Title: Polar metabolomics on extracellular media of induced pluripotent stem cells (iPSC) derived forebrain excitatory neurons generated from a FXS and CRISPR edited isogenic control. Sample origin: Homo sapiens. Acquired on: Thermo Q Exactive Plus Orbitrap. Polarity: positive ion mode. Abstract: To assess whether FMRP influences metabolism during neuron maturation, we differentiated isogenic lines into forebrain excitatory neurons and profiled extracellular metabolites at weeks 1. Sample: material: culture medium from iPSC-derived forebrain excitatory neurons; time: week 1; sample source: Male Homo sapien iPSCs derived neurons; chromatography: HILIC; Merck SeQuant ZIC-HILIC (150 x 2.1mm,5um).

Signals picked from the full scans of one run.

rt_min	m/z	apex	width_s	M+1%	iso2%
9.40	143.040	3.0e4	13	-	-
9.40	174.113	2.8e4	42	-	-
9.40	157.170	2.3e4	15	-	-
9.43	152.107	4.0e4	28	-	-
9.43	220.007	3.8e4	6	-	-
9.43	167.090	3.6e4	10	-	-
9.43	206.067	3.6e4	42	-	-
9.43	260.983	3.6e4	7	-	-
9.43	254.021	3.4e4	13	-	-
9.43	239.001	3.4e4	9	-	-
9.43	185.128	3.3e4	65	-	-
9.43	77.071	3.1e4	26	-	-
9.43	326.280	2.5e4	12	-	-
9.45	323.108	2.1e5	19	-	-
9.45	118.083	9.9e4	26	-	-
9.45	284.995	6.8e4	15	-	-
9.45	186.087	3.7e4	9	-	-
9.45	176.139	3.1e4	25	-	-
9.45	118.099	2.8e4	19	-	-
9.45	135.077	2.4e4	22	-	-
9.48	280.040	5.2e4	32	-	-
9.48	154.061	3.4e4	32	-	-
9.48	84.056	3.1e4	25	-	-
9.48	202.108	2.8e4	25	-	-
9.48	186.149	2.7e4	28	-	-
9.48	174.149	2.4e4	9	-	-
9.48	193.109	2.3e4	22	-	-
9.50	249.045	1.9e5	13	-	-
9.50	263.013	1.2e5	13	-	-
9.50	110.075	5.9e4	23	-	-
9.50	156.094	5.1e4	19	-	-
9.50	186.112	4.4e4	77	-	-
9.50	271.027	4.2e4	7	-	-
9.50	388.066	3.9e4	10	-	-
9.50	272.186	3.5e4	7	-	-
9.50	183.149	3.4e4	64	-	-
9.50	94.046	3.4e4	7	-	-
9.50	188.129	2.5e4	9	-	-
9.52	111.069	9.6e4	16	-	-
9.52	665.046	8.0e4	26	-	-
